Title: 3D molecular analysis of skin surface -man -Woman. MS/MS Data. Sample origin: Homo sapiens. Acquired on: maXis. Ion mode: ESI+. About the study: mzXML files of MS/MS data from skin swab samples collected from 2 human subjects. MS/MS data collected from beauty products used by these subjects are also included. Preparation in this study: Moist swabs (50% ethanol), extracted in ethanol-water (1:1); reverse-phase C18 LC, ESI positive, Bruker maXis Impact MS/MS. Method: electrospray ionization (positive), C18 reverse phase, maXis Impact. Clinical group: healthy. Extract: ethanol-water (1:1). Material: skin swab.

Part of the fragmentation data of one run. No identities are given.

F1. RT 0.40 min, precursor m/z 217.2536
88.006	6
102.093	38
110.075	80
113.901	78
116.070	63
132.098	47
142.047	100
145.002	78
157.089	55
170.048	56
173.131	63
174.955	82
174.986	44
176.120	54
178.122	67
181.052	45
181.073	49
193.000	31
201.069	46
201.130	63
202.062	62
202.121	54
215.021	47

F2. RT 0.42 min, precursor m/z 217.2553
99.952	69
110.146	55
120.078	41
128.984	61
132.105	52
134.040	36
138.070	55
142.056	49
146.049	56
150.006	8
157.099	52
170.053	56
172.012	39
172.135	51
173.129	100
175.000	66
186.970	49
187.044	14
198.035	48
199.075	6
199.137	45
201.051	70
201.121	43
201.237	41

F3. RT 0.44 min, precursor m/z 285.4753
97.065	42
140.977	74
152.080	55
155.078	54
167.144	64
174.161	23
174.968	65
197.076	73
210.107	50
214.193	35
222.068	41
226.951	38
228.121	59
237.118	59
247.041	54
247.232	57
259.801	74
266.134	49
266.254	42
268.098	59
274.168	61
283.122	65
283.170	100

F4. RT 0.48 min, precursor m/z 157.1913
109.028	64
110.069	70
112.030	100
113.098	76
117.934	40
117.958	60
119.008	54
120.992	48
122.978	68
137.023	52
139.076	49
142.064	41
147.025	17
155.029	78

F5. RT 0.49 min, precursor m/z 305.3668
102.060	48
120.068	100
132.100	77
137.058	26
147.076	37
159.091	74
163.996	73
173.090	19
175.073	100
176.972	32
186.993	63
198.928	63
219.133	71
230.064	61
231.140	65
244.986	45
247.728	53
259.036	52
262.983	37
288.156	53

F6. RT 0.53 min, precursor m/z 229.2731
97.970	31
107.085	46
110.014	41
112.140	40
113.938	29
113.961	34
116.071	30
117.008	33
118.084	24
118.130	12
145.928	36
146.046	27
150.933	36
161.958	23
183.113	100
183.226	13
184.059	29
184.081	38
184.108	22
186.950	19
186.980	31
187.005	14
188.018	40
188.966	27
189.103	35
189.963	27
190.959	31
193.088	26
194.087	36
200.047	42
227.079	29
227.127	23

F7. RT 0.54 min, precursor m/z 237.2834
116.963	38
120.905	46
175.977	41
177.001	42
178.007	35
190.001	57
217.026	44
220.020	46
223.040	12
235.206	100

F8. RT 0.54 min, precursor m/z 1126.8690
149.850	26
162.175	19
189.073	35
205.095	100
206.100	68
227.073	23
383.121	30
391.193	15
414.146	26
747.992	12
782.348	28
806.906	28
814.491	16
817.020	21
831.918	34
834.974	18
836.239	26
845.701	23
846.911	36
866.231	37
889.367	13
969.900	30
973.957	19
978.376	23
1000.958	28
1004.852	32
1020.287	17
1022.302	21
1025.109	37
1034.552	30
1055.054	21
1066.991	18
1072.268	20
1073.278	15
1097.695	13
1125.295	19

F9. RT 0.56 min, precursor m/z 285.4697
112.024	55
115.073	66
132.102	62
138.995	86
143.111	59
158.919	67
166.938	66
177.161	59
179.180	48
184.989	74
193.022	59
212.009	43
223.041	90
224.046	43
225.108	60
247.238	69
249.084	100
265.250	88
283.158	97

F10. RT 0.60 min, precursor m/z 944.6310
139.079	9
186.174	74
188.068	74
412.902	41
422.891	64
501.161	55
571.899	66
586.903	57
609.942	59
621.723	47
635.896	47
644.893	55
652.062	50
654.396	76
665.790	33
665.846	41
668.395	78
694.356	59
732.233	66
737.924	38
753.369	31
760.288	69
763.924	41
793.946	52
819.772	52
842.843	67
843.329	53
848.907	55
849.429	64
850.752	12
854.906	100
856.070	45
858.033	50
905.469	59
913.400	21
922.781	41

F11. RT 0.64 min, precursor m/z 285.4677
116.109	62
117.847	79
126.099	58
166.990	59
173.155	55
174.036	76
196.974	73
213.990	61
217.920	86
226.955	85
229.217	32
231.261	91
242.009	53
243.795	67
244.991	79
247.243	62
251.128	20
260.935	42
261.096	58
263.959	71
265.246	100
267.146	56
270.928	64
283.170	88
283.253	68

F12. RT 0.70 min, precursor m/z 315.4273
86.052	63
102.124	35
129.053	80
130.997	61
142.119	33
194.994	63
196.994	76
203.975	37
215.000	100
299.257	63
313.203	80

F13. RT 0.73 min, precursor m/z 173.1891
103.116	80
115.032	78
130.006	85
131.928	65
134.985	85
150.017	82
153.006	100
156.968	42
158.115	69

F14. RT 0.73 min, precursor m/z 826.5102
239.095	44
395.872	44
453.355	100
563.984	15
571.360	91
610.953	12
627.469	39
631.857	9
654.329	50
675.294	41
676.432	8
702.373	65
731.888	83
742.964	44
751.977	61
759.607	52
797.964	18

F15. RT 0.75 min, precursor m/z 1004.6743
99.038	14
172.788	9
213.955	4
227.074	41
318.843	37
346.351	7
432.935	31
615.892	30
662.529	4
821.791	50
821.831	30
824.817	29
830.375	30
907.118	29
911.918	25
943.985	100
944.088	25
944.583	24
944.999	18
945.397	20
948.752	11
979.896	18

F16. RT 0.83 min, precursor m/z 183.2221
97.970	51
106.875	40
124.051	37
125.982	32
128.994	40
141.959	100
142.013	7
142.955	21
143.937	40
147.011	43
159.973	31
162.013	9
175.971	35
181.054	47
181.083	40
181.177	57

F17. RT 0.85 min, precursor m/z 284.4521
93.070	94
104.067	71
120.887	48
135.116	71
149.129	71
154.036	83
164.979	29
165.895	31
167.148	94
193.998	100
196.975	10
215.122	56
221.223	56
227.196	73
239.935	90
242.215	83
259.006	81
265.116	73
265.255	77
269.184	81
282.202	38

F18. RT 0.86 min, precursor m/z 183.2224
97.971	34
100.935	49
127.092	53
127.975	40
129.053	37
130.999	23
141.960	100
151.048	38
159.971	30
165.092	43
171.084	30

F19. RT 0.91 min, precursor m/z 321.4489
120.083	100
165.859	22
228.968	40
230.020	35
231.011	32
239.151	5
265.251	30

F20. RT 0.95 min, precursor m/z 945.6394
169.044	29
466.282	12
483.157	15
487.730	35
556.070	29
558.781	22
627.779	25
686.753	28
696.286	10
696.659	29
701.735	15
721.280	29
739.800	34
745.249	22
752.621	14
799.410	26
805.321	46
810.807	7
823.958	5
839.438	30
849.939	22
852.702	27
895.105	17
904.822	29
930.915	31
943.700	18
943.996	100
944.065	29
944.116	30

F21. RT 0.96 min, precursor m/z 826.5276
107.037	80
185.868	29
491.864	37
497.914	63
529.357	61
569.921	90
573.813	41
627.186	25
675.010	51
706.016	80
720.778	56
730.855	90
733.121	63
733.833	64
760.408	100
764.974	64

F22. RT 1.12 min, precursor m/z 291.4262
107.131	28
131.051	30
132.068	30
138.136	19
142.126	27
160.108	25
160.134	100
161.132	20
161.183	13
170.801	27
191.016	22
250.095	28
251.039	23
273.215	44
289.120	21

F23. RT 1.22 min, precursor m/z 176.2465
112.027	100
112.993	19
115.038	35
116.985	43
128.945	41
147.000	35
158.004	37
158.112	32
158.960	79
160.960	37
165.162	40
174.082	43

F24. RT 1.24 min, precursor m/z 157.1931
95.089	62
116.950	62
141.961	100
142.028	11

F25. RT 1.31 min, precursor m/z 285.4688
112.994	75
149.136	77
152.068	68
164.986	100
171.090	77
186.153	75
190.980	47
194.000	72
200.956	87
220.861	91
223.099	62
225.112	83
241.916	74
251.128	64
253.203	75
263.013	62
283.150	68
283.177	64
283.284	72
283.843	26

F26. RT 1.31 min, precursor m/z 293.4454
92.060	11
98.983	17
103.854	34
115.037	32
121.085	31
142.119	27
158.118	28
160.133	97
161.145	27
164.978	39
166.082	24
188.093	43
188.224	31
218.758	24
230.998	34
235.055	26
240.054	19
240.831	37
245.887	27
255.866	30
258.969	40
273.077	36
273.213	100
274.226	27
275.007	34
277.116	18
288.106	22
291.225	38

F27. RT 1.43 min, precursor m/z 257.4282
133.101	90
146.116	78
168.092	12
169.983	78
173.152	90
181.054	100
185.044	61
210.076	71
215.231	76
217.963	84
223.050	86
237.213	86
242.104	90
255.223	76

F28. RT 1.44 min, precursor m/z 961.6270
294.137	18
577.776	16
684.769	16
690.764	16
710.342	10
740.921	20
768.666	17
770.868	21
831.566	21
921.995	15
941.111	6
957.982	13
958.993	19
959.965	100

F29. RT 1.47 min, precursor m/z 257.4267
77.950	76
110.010	81
117.085	62
125.061	88
125.095	57
133.050	53
137.129	84
139.112	74
141.125	67
185.983	84
192.174	55
195.907	100
198.934	52
199.165	81
201.183	69
204.954	90
212.893	72
237.184	62
239.150	33

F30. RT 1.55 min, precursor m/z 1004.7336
160.092	5
326.124	24
416.867	19
420.829	45
470.661	41
580.651	22
598.520	4
606.054	5
622.896	22
711.676	17
732.031	41
739.700	21
747.899	30
816.809	18
840.525	34
944.000	53
944.405	17
944.992	100
946.002	35
